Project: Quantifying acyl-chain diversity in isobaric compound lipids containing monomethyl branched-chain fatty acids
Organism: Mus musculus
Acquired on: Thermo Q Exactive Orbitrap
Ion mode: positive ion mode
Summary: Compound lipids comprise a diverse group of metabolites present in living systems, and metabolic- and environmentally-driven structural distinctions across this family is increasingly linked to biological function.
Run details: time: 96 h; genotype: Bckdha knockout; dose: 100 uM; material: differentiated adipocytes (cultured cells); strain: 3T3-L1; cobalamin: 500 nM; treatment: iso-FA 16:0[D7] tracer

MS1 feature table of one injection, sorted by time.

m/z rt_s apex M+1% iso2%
827.7819 1757 6.5e5 52 -
855.8133 1757 5.9e5 65 -
874.7850 1757 5.1e5 54 -
969.9545 1757 4.8e5 65 23
792.7063 1757 4.4e5 60 -
878.8140 1757 4.4e5 50 27
796.7370 1757 4.2e5 50 -
565.5544 1759 4.3e5 42 -
820.7384 1761 1.4e6 52 -
829.7974 1761 7.4e5 59 -
846.7537 1761 5.6e5 59 -
794.7223 1761 4.6e5 - -
827.7815 1761 3.9e5 - -
866.8527 1762 8.0e5 63 -
593.5859 1762 5.1e5 47 11
822.7536 1763 1.9e6 52 -
848.7694 1763 1.4e6 57 -
850.7845 1763 1.4e6 55 26
824.7680 1763 1.1e6 54 19
876.8008 1763 5.7e5 65 -
857.8288 1763 5.5e5 59 26
818.7228 1763 4.7e5 - -
831.8116 1763 4.4e5 54 -
855.8139 1763 3.6e5 - -
878.8147 1763 3.5e5 62 -
874.7854 1763 3.4e5 59 -
943.9386 1766 6.1e5 60 21
964.9171 1772 4.5e5 24 -
962.9105 1773 1.8e6 68 -
822.7535 1777 2.1e6 52 -
820.7383 1777 1.7e6 60 -
848.7692 1777 1.5e6 61 -
850.7844 1777 1.3e6 53 22
824.7680 1777 9.8e5 50 17
829.7977 1777 8.8e5 62 -
846.7540 1777 6.2e5 61 -
876.8004 1777 6.0e5 58 -
818.7226 1777 5.6e5 68 -
857.8287 1777 5.3e5 55 21
794.7222 1777 5.1e5 67 -
827.7817 1777 4.9e5 56 -
792.7069 1777 4.5e5 41 -
855.8132 1777 3.6e5 72 -
874.7854 1778 3.5e5 67 -
938.9013 1783 3.6e5 27 -
936.8948 1784 1.6e6 64 -
822.7533 1785 1.9e6 54 -
820.7381 1785 1.8e6 56 -
848.7691 1785 1.5e6 53 -
850.7841 1785 1.2e6 57 -
824.7680 1785 8.7e5 59 -
829.7972 1785 7.7e5 57 -
846.7536 1785 6.7e5 61 -
818.7227 1785 5.7e5 50 -
876.8006 1785 5.4e5 - -
857.8282 1785 5.1e5 - -
794.7222 1785 5.0e5 62 -
827.7816 1785 4.0e5 - -
855.8132 1785 3.9e5 65 -
874.7857 1785 3.8e5 57 -
864.8650 1791 4.2e5 35 -
822.7533 1792 2.2e6 55 -
820.7381 1792 2.0e6 49 -
848.7695 1792 1.7e6 62 -
850.7843 1792 1.5e6 52 24
824.7680 1792 1.0e6 59 18
829.7975 1792 9.0e5 57 -
857.8287 1792 6.4e5 58 22
876.8006 1792 6.4e5 57 -
846.7534 1792 6.1e5 77 -
818.7225 1792 5.9e5 58 -
794.7223 1792 5.5e5 57 -
827.7818 1792 5.4e5 58 -
855.8135 1792 4.6e5 61 -
874.7854 1792 4.4e5 58 -
831.8113 1792 4.4e5 55 -
792.7070 1792 4.0e5 56 -
796.7373 1792 3.6e5 39 -
862.8578 1793 1.8e6 60 -
822.7535 1800 1.8e6 60 -
820.7383 1800 1.7e6 54 -
848.7691 1800 1.3e6 58 -
850.7841 1800 1.1e6 58 27
829.7975 1800 8.8e5 55 -
846.7534 1800 5.7e5 64 -
794.7219 1800 5.6e5 42 -
876.8006 1800 5.3e5 56 -
818.7226 1800 5.2e5 60 -
857.8285 1800 4.6e5 61 -
855.8159 1800 4.0e5 54 -
827.7813 1800 4.0e5 59 -
792.7067 1800 3.5e5 50 -
874.7855 1800 3.4e5 70 -
820.7383 1808 7.2e5 59 -
823.7573 1808 4.3e5 - -
829.7975 1808 3.6e5 - -
822.7534 1813 1.1e6 51 -
848.7693 1813 7.5e5 64 -
850.7841 1813 6.9e5 55 -
821.7413 1813 5.5e5 - -
846.7538 1813 3.7e5 - -
876.8008 1813 3.4e5 60 -
822.7534 1819 1.1e6 55 -
850.7844 1819 8.8e5 55 24
820.7380 1819 8.6e5 61 -
848.7692 1819 8.4e5 61 -
824.7677 1819 6.5e5 48 15
829.7972 1819 4.2e5 69 -
876.8009 1819 3.9e5 61 -
846.7536 1819 3.7e5 54 -
990.9416 1824 4.4e5 74 -
391.2628 1824 3.8e5 - -
822.7532 1833 2.8e6 51 -
820.7379 1833 2.2e6 52 -
848.7689 1833 2.0e6 58 -
850.7843 1833 1.8e6 57 28
824.7678 1833 1.5e6 54 17
829.7971 1833 1.1e6 57 -
846.7537 1833 7.8e5 66 -
876.8005 1833 7.6e5 68 -
857.8279 1833 7.5e5 58 -
818.7224 1833 7.4e5 49 -
794.7220 1833 7.0e5 49 -
831.8110 1833 5.8e5 - -
827.7814 1833 5.7e5 60 -
855.8131 1833 5.3e5 66 -
878.8133 1833 5.2e5 61 27
874.7847 1833 5.0e5 64 -
792.7066 1833 4.6e5 56 -
796.7367 1833 3.9e5 46 -
964.9260 1840 4.6e5 - -
822.7531 1844 8.5e5 49 -
820.7380 1844 8.0e5 51 -
848.7691 1844 6.7e5 56 -
850.7843 1844 5.8e5 51 -
824.7675 1844 4.3e5 - -
829.7977 1844 3.4e5 53 -
822.7535 1847 7.3e5 58 -
848.7686 1847 5.5e5 59 -
850.7841 1847 4.5e5 58 -
822.7530 1852 3.3e6 52 -
850.7841 1852 2.4e6 59 25
820.7379 1852 2.4e6 52 -
848.7688 1852 2.3e6 58 -
824.7680 1852 1.8e6 56 16
829.7974 1852 1.3e6 56 -
857.8284 1852 1.1e6 49 23
876.7999 1852 1.0e6 52 -
831.8112 1852 8.0e5 52 -
818.7226 1852 7.9e5 50 -
846.7535 1852 7.6e5 80 -
794.7216 1852 7.3e5 51 -
827.7814 1852 6.4e5 64 -
855.8128 1852 6.3e5 70 -
878.8145 1852 5.9e5 58 28
874.7847 1852 5.8e5 50 -
796.7370 1852 4.6e5 44 -
792.7063 1852 4.3e5 60 -
836.7691 1852 3.8e5 52 -
834.7533 1852 3.6e5 51 -
890.8885 1853 4.5e5 64 30
822.7529 1865 9.0e5 61 -
848.7691 1865 7.3e5 54 -
820.7378 1865 6.6e5 65 -
850.7836 1865 6.1e5 58 28
822.7534 1873 1.1e6 54 -
850.7839 1873 9.0e5 55 25
848.7691 1873 8.4e5 56 -
820.7380 1873 7.2e5 60 -
824.7677 1873 6.3e5 55 17
829.7971 1873 4.2e5 55 -
876.8002 1873 3.5e5 72 -
857.8285 1873 3.4e5 52 28
822.7531 1881 1.2e6 60 -
820.7383 1881 1.0e6 51 -
848.7692 1881 9.2e5 56 -
850.7840 1881 8.4e5 49 24
824.7678 1881 6.6e5 48 -
829.7974 1881 5.0e5 60 -
876.8005 1881 4.0e5 61 -
846.7531 1881 3.9e5 62 -
818.7227 1881 3.6e5 49 -
822.7534 1885 9.8e5 55 -
850.7845 1885 7.2e5 62 -
824.7681 1885 5.8e5 52 16
849.7728 1885 4.6e5 - -
876.8006 1885 3.3e5 63 -
820.7380 1886 7.6e5 - -
848.7691 1886 6.7e5 - -
829.7967 1886 4.6e5 51 -
822.7535 1899 1.3e6 57 -
820.7381 1899 1.0e6 52 -
848.7690 1899 1.0e6 51 -
850.7845 1899 8.7e5 49 26
824.7680 1899 6.3e5 62 20
829.7969 1899 5.6e5 52 -
794.7219 1899 3.9e5 48 -
876.8006 1899 3.7e5 62 -
857.8280 1899 3.5e5 62 -
846.7532 1899 3.4e5 52 -
822.7532 1907 8.9e5 60 -
820.7382 1907 6.9e5 65 -
848.7693 1907 6.6e5 51 -
850.7843 1907 5.5e5 55 -
829.7976 1907 4.1e5 52 -
822.7536 1914 7.5e5 65 -
820.7379 1914 6.6e5 51 -
850.7839 1914 6.3e5 48 20
848.7694 1914 6.0e5 - -
824.7681 1914 4.7e5 45 13
829.7976 1914 3.5e5 55 -
